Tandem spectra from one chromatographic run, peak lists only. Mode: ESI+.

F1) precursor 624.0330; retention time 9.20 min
331.954 (3), 393.969 (5), 413.976 (2), 415.973 (3), 455.986 (4), 475.994 (5), 477.990 (6), 540.005 (15), 541.009 (3), 558.014 (4), 622.029 (100), 624.033 (3)

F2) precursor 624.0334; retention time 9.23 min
331.952 (3), 393.968 (4), 413.975 (3), 415.971 (2), 455.986 (5), 475.995 (3), 477.989 (6), 540.005 (18), 541.010 (2), 558.018 (5), 622.029 (100), 624.035 (4)

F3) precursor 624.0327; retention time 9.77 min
331.954 (3), 393.969 (4), 413.974 (2), 415.972 (2), 455.985 (3), 475.993 (4), 477.989 (5), 540.006 (14), 541.009 (3), 558.016 (6), 622.029 (100), 624.032 (3)

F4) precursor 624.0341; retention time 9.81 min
331.954 (2), 351.961 (3), 393.970 (4), 413.978 (3), 415.972 (3), 455.985 (4), 475.993 (4), 477.988 (6), 540.005 (12), 558.016 (6), 622.028 (100), 624.031 (2)

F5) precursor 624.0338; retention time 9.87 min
331.952 (3), 351.960 (2), 393.969 (5), 395.965 (2), 413.974 (2), 455.988 (3), 475.993 (4), 477.990 (7), 540.005 (16), 541.008 (2), 558.015 (5), 622.029 (100), 624.027 (2)

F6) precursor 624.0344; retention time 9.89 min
289.943 (2), 331.954 (3), 351.960 (2), 393.969 (4), 413.977 (3), 415.973 (3), 455.986 (4), 475.994 (3), 477.989 (8), 540.005 (15), 541.009 (2), 558.017 (5), 622.028 (100), 624.035 (3)

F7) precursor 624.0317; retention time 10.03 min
289.944 (2), 331.952 (3), 351.964 (2), 393.972 (4), 413.978 (3), 455.987 (4), 475.992 (4), 477.990 (5), 540.005 (14), 558.015 (7), 622.028 (100), 624.033 (4)

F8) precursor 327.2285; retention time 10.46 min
93.071 (15), 95.084 (16), 116.974 (16), 135.114 (14), 138.104 (14), 169.100 (14), 170.112 (13), 174.983 (13), 176.114 (15), 176.992 (15), 177.014 (16), 185.129 (12), 201.213 (15), 208.086 (13), 210.891 (14), 221.869 (18), 222.863 (14), 226.049 (13), 235.106 (13), 245.222 (14), 246.906 (13), 255.132 (14), 267.099 (12), 281.187 (25), 306.919 (14), 312.325 (20), 325.219 (15), 327.226 (100)

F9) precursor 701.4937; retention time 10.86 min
90.976 (6), 118.099 (4), 180.098 (4), 213.000 (4), 275.253 (4), 284.809 (4), 302.817 (4), 305.240 (3), 327.228 (74), 328.231 (26), 329.229 (6), 335.229 (3), 343.205 (3), 345.807 (5), 352.250 (7), 353.168 (4), 371.167 (8), 371.229 (4), 371.300 (4), 372.143 (6), 373.231 (100), 374.235 (21), 375.191 (4), 375.240 (10), 377.813 (4), 423.220 (4), 449.286 (3), 563.501 (5)

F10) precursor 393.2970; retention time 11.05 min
142.844 (9), 149.024 (100), 150.028 (18), 152.969 (7), 156.978 (7), 159.978 (8), 165.994 (8), 167.036 (19), 168.042 (8), 170.974 (8), 170.992 (11), 171.031 (8), 173.009 (10), 174.993 (14), 179.012 (10), 184.984 (22), 187.026 (7), 189.009 (11), 199.024 (10), 205.043 (10), 209.096 (8), 213.043 (12), 242.125 (7), 313.167 (8), 331.170 (11), 345.271 (8), 349.175 (7), 393.292 (11)

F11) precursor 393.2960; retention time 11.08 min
115.961 (7), 133.026 (6), 140.002 (15), 145.014 (10), 149.023 (100), 150.027 (12), 150.108 (7), 153.008 (6), 155.012 (10), 155.033 (9), 156.980 (7), 157.019 (9), 158.994 (18), 169.053 (6), 170.996 (9), 173.009 (11), 174.070 (6), 174.990 (14), 184.988 (10), 186.020 (12), 187.026 (10), 195.068 (9), 201.041 (6), 217.039 (9), 229.035 (8), 229.077 (11), 313.171 (12), 391.330 (6)

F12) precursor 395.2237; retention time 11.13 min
118.976 (17), 131.000 (16), 139.999 (22), 141.021 (17), 143.000 (21), 152.995 (22), 153.021 (16), 156.979 (18), 157.013 (23), 158.994 (51), 169.031 (19), 170.996 (74), 173.010 (50), 174.990 (100), 177.003 (23), 181.052 (19), 184.985 (32), 185.011 (25), 189.007 (51), 195.065 (28), 199.001 (25), 199.025 (34), 200.997 (16), 209.081 (24), 213.039 (17), 313.165 (43), 331.176 (26), 349.187 (22)

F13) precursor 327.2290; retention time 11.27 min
107.086 (12), 115.962 (28), 128.963 (11), 155.983 (11), 158.994 (12), 170.995 (12), 192.871 (22), 202.871 (15), 210.127 (13), 212.880 (15), 215.889 (14), 216.879 (12), 217.891 (12), 218.892 (12), 220.870 (24), 222.863 (17), 228.894 (13), 230.869 (14), 230.893 (11), 233.903 (36), 235.900 (18), 238.875 (15), 243.883 (28), 251.913 (11), 263.895 (23), 264.890 (11), 288.892 (11), 327.229 (100)

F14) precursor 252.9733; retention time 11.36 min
61.946 (11), 94.976 (9), 115.051 (11), 115.965 (100), 116.960 (10), 117.960 (60), 119.879 (13), 119.954 (16), 119.975 (10), 124.965 (12), 128.986 (10), 131.048 (12), 133.947 (10), 145.105 (9), 149.979 (8), 152.934 (9), 158.984 (10), 167.859 (12), 174.997 (9), 186.921 (10), 189.879 (13), 207.887 (9), 212.229 (15), 215.016 (9), 216.075 (9), 218.860 (9), 224.093 (11), 244.908 (11)

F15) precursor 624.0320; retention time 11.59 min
245.943 (2), 289.944 (2), 331.953 (3), 351.955 (4), 393.971 (3), 415.975 (3), 455.989 (3), 475.996 (3), 477.988 (9), 478.993 (2), 540.006 (12), 541.009 (3), 558.020 (4), 622.029 (100), 624.033 (3)

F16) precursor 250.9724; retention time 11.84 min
98.984 (7), 110.981 (7), 113.965 (13), 114.967 (12), 115.890 (8), 115.960 (100), 116.961 (7), 117.960 (13), 125.092 (7), 125.949 (7), 130.067 (7), 131.901 (7), 133.968 (36), 136.012 (8), 152.934 (7), 153.961 (7), 168.924 (9), 169.110 (8), 170.922 (7), 174.900 (7), 177.933 (8), 181.887 (7), 185.926 (9), 190.866 (8), 203.941 (7), 220.896 (9), 227.962 (8), 235.115 (7)

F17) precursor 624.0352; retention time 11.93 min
331.951 (3), 393.971 (4), 413.975 (3), 415.969 (4), 455.987 (3), 475.992 (3), 477.990 (6), 540.005 (13), 558.015 (4), 622.029 (100), 624.031 (3)

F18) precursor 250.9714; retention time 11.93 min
97.991 (8), 99.988 (12), 108.974 (8), 109.030 (11), 112.904 (8), 113.965 (26), 114.062 (10), 115.960 (100), 116.965 (9), 117.957 (8), 117.996 (10), 126.980 (8), 133.970 (42), 148.942 (8), 160.906 (8), 161.071 (8), 162.053 (7), 167.917 (13), 168.916 (9), 169.873 (8), 170.997 (8), 178.892 (7), 188.971 (7), 201.927 (7), 203.937 (10), 220.949 (8), 226.959 (7), 229.950 (7)

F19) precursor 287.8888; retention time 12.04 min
127.888 (18), 129.903 (19), 132.930 (16), 134.968 (19), 136.979 (16), 142.967 (17), 143.863 (18), 144.899 (15), 152.061 (16), 156.893 (29), 159.985 (18), 161.099 (16), 172.863 (84), 174.903 (32), 179.880 (18), 179.904 (17), 180.892 (29), 190.872 (100), 200.868 (22), 202.868 (21), 202.893 (17), 206.886 (17), 208.882 (50), 216.095 (16), 218.867 (24), 226.894 (85), 236.877 (17), 282.900 (18)

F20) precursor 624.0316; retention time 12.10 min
393.969 (4), 415.973 (2), 455.988 (3), 475.994 (4), 477.986 (6), 540.005 (14), 541.010 (2), 558.014 (4), 622.029 (100), 624.033 (2)

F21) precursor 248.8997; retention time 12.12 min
98.913 (6), 98.961 (7), 111.968 (6), 113.964 (14), 115.960 (100), 131.048 (7), 131.931 (7), 132.976 (8), 133.970 (41), 136.097 (6), 143.881 (6), 145.982 (7), 149.087 (7), 156.889 (8), 160.864 (7), 164.981 (6), 167.915 (11), 173.127 (6), 174.898 (11), 180.921 (7), 182.923 (7), 183.925 (7), 183.949 (7), 184.019 (6), 201.856 (6), 204.104 (7), 208.944 (7), 214.894 (7)

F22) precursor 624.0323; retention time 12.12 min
331.952 (2), 393.969 (4), 413.974 (3), 415.971 (4), 455.987 (3), 475.993 (4), 477.989 (5), 540.005 (15), 558.015 (6), 622.029 (100), 624.032 (4)

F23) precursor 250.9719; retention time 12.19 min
72.021 (7), 97.994 (9), 113.965 (15), 114.959 (8), 115.960 (100), 116.961 (8), 117.960 (9), 133.970 (44), 140.973 (6), 148.968 (5), 152.954 (5), 156.898 (5), 170.963 (5), 174.892 (7), 179.909 (6), 180.883 (5), 187.920 (5), 203.934 (9), 206.886 (5), 208.943 (8), 211.983 (5), 219.908 (5), 220.908 (5), 229.962 (5), 231.064 (6), 231.890 (5), 241.807 (5), 247.869 (5)

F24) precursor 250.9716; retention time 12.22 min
90.904 (5), 97.953 (6), 99.989 (9), 109.049 (5), 111.970 (5), 113.965 (9), 115.960 (100), 116.964 (8), 116.989 (5), 117.962 (7), 133.970 (26), 136.009 (6), 156.896 (5), 156.986 (6), 163.891 (5), 167.916 (13), 168.918 (5), 169.949 (6), 171.934 (6), 173.130 (5), 177.923 (6), 185.928 (11), 192.948 (8), 193.962 (5), 203.883 (5), 203.936 (5), 216.961 (6), 225.992 (5)

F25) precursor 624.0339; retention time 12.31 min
269.936 (2), 289.943 (2), 331.953 (2), 393.970 (4), 415.968 (3), 455.988 (3), 475.992 (4), 477.989 (5), 540.005 (12), 541.008 (2), 558.014 (5), 622.029 (100), 624.034 (2)

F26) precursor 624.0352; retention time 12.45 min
331.954 (3), 351.960 (2), 393.969 (5), 413.975 (3), 455.986 (3), 475.991 (3), 477.989 (4), 540.007 (13), 558.015 (5), 622.029 (100), 624.032 (3)

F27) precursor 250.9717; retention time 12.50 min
55.891 (8), 97.993 (20), 103.058 (7), 113.966 (18), 115.006 (8), 115.960 (100), 116.963 (10), 124.956 (11), 131.933 (8), 133.970 (8), 134.941 (11), 143.993 (10), 149.908 (15), 163.029 (11), 164.989 (11), 167.914 (16), 169.105 (8), 170.916 (8), 177.915 (9), 185.929 (15), 190.913 (9), 201.947 (9), 203.936 (13), 204.949 (7), 211.925 (7), 211.980 (10), 224.923 (8), 244.905 (8)

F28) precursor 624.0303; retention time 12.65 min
351.960 (2), 393.971 (5), 413.976 (3), 415.974 (3), 475.995 (5), 477.988 (8), 540.006 (14), 558.017 (4), 622.029 (100), 624.033 (4)

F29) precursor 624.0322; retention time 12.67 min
331.954 (3), 351.962 (2), 393.971 (5), 413.977 (3), 455.986 (4), 475.994 (4), 477.989 (6), 540.005 (13), 558.016 (5), 622.029 (100), 624.032 (3)

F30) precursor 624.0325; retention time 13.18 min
331.953 (2), 351.959 (2), 393.972 (4), 413.978 (2), 415.974 (2), 455.985 (4), 475.995 (4), 477.990 (7), 540.006 (15), 558.015 (6), 622.029 (100), 624.033 (3)

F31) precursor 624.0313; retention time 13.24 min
331.951 (2), 393.973 (3), 413.977 (2), 455.989 (3), 475.994 (3), 477.989 (7), 540.007 (17), 541.006 (2), 558.018 (5), 622.028 (100), 624.032 (4)

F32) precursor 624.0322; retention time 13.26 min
351.961 (2), 393.967 (3), 413.975 (3), 415.968 (3), 455.988 (2), 475.993 (4), 477.989 (6), 540.006 (11), 541.005 (3), 558.015 (5), 622.028 (100), 624.031 (3)

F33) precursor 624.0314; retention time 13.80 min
331.953 (4), 351.959 (3), 393.970 (3), 415.971 (3), 455.986 (4), 475.993 (4), 477.988 (8), 540.006 (14), 558.016 (5), 622.030 (100), 624.033 (4)

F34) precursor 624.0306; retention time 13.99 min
309.949 (2), 331.954 (3), 393.968 (4), 413.978 (2), 415.973 (2), 455.986 (3), 457.979 (2), 475.992 (3), 477.989 (7), 540.007 (18), 558.016 (6), 622.029 (100), 624.035 (3)

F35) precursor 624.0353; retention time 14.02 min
331.952 (3), 393.972 (2), 413.976 (3), 415.970 (2), 455.985 (3), 475.997 (4), 477.988 (7), 540.006 (15), 558.016 (6), 622.029 (100), 624.034 (4)

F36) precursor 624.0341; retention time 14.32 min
291.937 (4), 331.954 (3), 351.959 (2), 353.959 (2), 393.973 (4), 413.976 (2), 415.975 (3), 455.984 (3), 475.994 (4), 477.989 (5), 540.003 (17), 541.012 (4), 558.019 (3), 622.029 (100), 624.033 (3)

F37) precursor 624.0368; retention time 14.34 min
269.937 (2), 351.957 (2), 393.972 (6), 415.973 (3), 455.985 (5), 475.989 (3), 477.990 (3), 540.007 (20), 558.017 (5), 622.030 (100), 624.033 (4)

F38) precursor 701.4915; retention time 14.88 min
111.118 (5), 153.016 (5), 214.052 (5), 229.032 (5), 274.264 (5), 283.265 (5), 301.145 (5), 305.238 (5), 308.289 (5), 325.218 (5), 327.227 (100), 328.231 (19), 329.233 (9), 346.242 (5), 351.250 (15), 355.214 (5), 366.097 (5), 371.162 (10), 371.248 (10), 373.231 (97), 374.233 (15), 375.242 (10), 378.349 (5), 419.254 (6), 428.166 (6), 475.051 (5), 632.038 (5), 699.419 (5)

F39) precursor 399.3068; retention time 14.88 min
95.096 (10), 98.982 (9), 115.964 (9), 121.966 (9), 134.092 (10), 135.972 (11), 137.136 (9), 145.102 (9), 150.086 (9), 153.092 (10), 157.012 (9), 158.996 (9), 168.006 (9), 172.130 (9), 189.001 (9), 190.999 (11), 198.997 (10), 200.146 (10), 201.021 (9), 219.162 (9), 252.222 (9), 260.070 (9), 296.972 (9), 326.160 (9), 329.200 (9), 355.229 (10), 358.956 (9), 399.308 (100)

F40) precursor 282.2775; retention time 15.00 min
93.062 (26), 94.073 (26), 95.053 (28), 95.088 (29), 107.084 (25), 109.069 (27), 112.077 (27), 115.964 (41), 116.973 (30), 133.103 (26), 134.096 (100), 135.117 (27), 171.124 (27), 175.152 (28), 177.168 (26), 181.159 (26), 189.876 (44), 195.900 (29), 198.116 (28), 211.137 (48), 215.887 (61), 224.125 (27), 228.899 (40), 230.873 (65), 231.902 (45), 238.883 (30), 242.162 (31), 271.217 (27)

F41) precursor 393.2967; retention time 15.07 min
93.067 (9), 116.941 (8), 135.977 (8), 146.998 (8), 149.024 (100), 150.028 (14), 159.033 (9), 167.015 (8), 167.038 (9), 169.050 (14), 170.993 (18), 173.010 (21), 174.988 (21), 177.001 (9), 185.013 (11), 186.997 (8), 195.067 (12), 197.047 (8), 197.871 (8), 198.998 (13), 199.026 (13), 209.085 (8), 264.306 (8), 309.124 (8), 311.159 (8), 313.224 (11), 331.182 (9), 346.191 (8)

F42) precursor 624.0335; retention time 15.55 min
289.942 (3), 393.966 (2), 413.976 (3), 415.973 (4), 455.988 (4), 457.982 (2), 475.992 (4), 477.989 (6), 540.005 (12), 541.013 (2), 558.019 (4), 622.030 (100), 624.037 (4)

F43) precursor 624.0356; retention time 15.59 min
248.982 (2), 289.945 (3), 331.955 (5), 371.960 (3), 393.969 (5), 413.975 (4), 415.970 (2), 416.973 (2), 455.987 (5), 475.996 (6), 477.989 (9), 540.005 (16), 541.006 (4), 558.013 (7), 622.030 (100), 624.033 (6)

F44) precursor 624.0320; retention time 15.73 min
287.949 (2), 331.953 (4), 393.970 (5), 413.974 (3), 415.970 (2), 455.985 (2), 475.989 (2), 477.991 (6), 540.005 (11), 558.016 (5), 622.029 (100), 624.033 (4)

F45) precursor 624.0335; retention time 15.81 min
331.953 (3), 393.972 (3), 413.975 (3), 415.971 (3), 455.987 (3), 475.994 (4), 477.988 (7), 540.006 (15), 558.016 (7), 622.029 (100), 624.032 (3)

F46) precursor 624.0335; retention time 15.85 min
393.968 (3), 413.976 (3), 455.985 (3), 457.980 (2), 475.993 (4), 477.989 (6), 540.006 (15), 558.012 (5), 622.029 (100), 624.034 (3)

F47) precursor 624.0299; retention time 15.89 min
331.951 (2), 393.973 (3), 413.975 (3), 415.972 (3), 455.986 (2), 475.992 (3), 477.990 (4), 540.005 (14), 541.008 (2), 558.016 (4), 622.029 (100), 624.032 (3)

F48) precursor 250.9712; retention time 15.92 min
95.088 (8), 97.993 (14), 101.985 (8), 108.914 (9), 113.965 (22), 115.960 (100), 116.961 (13), 117.961 (18), 118.003 (8), 128.871 (8), 133.969 (71), 144.997 (9), 146.069 (9), 150.940 (10), 156.895 (9), 167.917 (18), 169.916 (9), 170.964 (8), 185.927 (11), 186.869 (8), 188.973 (10), 189.022 (8), 196.061 (8), 202.959 (8), 207.888 (16), 208.944 (10), 213.134 (10), 234.838 (9)

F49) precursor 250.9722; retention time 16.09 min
47.000 (5), 97.991 (6), 109.972 (8), 113.965 (11), 114.962 (7), 115.960 (100), 116.958 (8), 117.959 (5), 121.101 (6), 132.906 (5), 133.969 (38), 134.972 (5), 135.079 (4), 140.997 (4), 142.977 (5), 151.986 (5), 152.947 (4), 157.102 (4), 167.916 (9), 185.922 (4), 188.876 (5), 200.883 (5), 204.941 (6), 211.986 (4), 222.886 (4), 226.953 (4), 227.953 (5), 242.812 (4)

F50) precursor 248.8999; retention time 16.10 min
50.025 (6), 103.994 (6), 105.945 (6), 111.966 (6), 113.964 (15), 114.965 (7), 115.960 (100), 124.088 (7), 128.064 (6), 129.965 (6), 133.971 (31), 134.964 (6), 141.067 (7), 141.983 (6), 151.896 (7), 151.977 (13), 156.050 (6), 162.900 (7), 162.983 (6), 166.920 (6), 174.899 (6), 175.998 (8), 177.099 (6), 177.919 (9), 184.983 (6), 205.835 (6), 230.871 (6), 231.896 (6)

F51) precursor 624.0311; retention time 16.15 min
331.953 (2), 393.966 (4), 415.970 (3), 455.990 (2), 475.992 (5), 477.987 (6), 540.006 (14), 541.009 (3), 558.014 (5), 622.029 (100), 624.035 (3)

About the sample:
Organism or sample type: Homo sapiens
Acquired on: maXis
Study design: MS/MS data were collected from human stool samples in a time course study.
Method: maXis instrument, MS/MS
Material: stool
Project: Human Stool Study from Human Stool
Tags: Human, Time Course, Stool
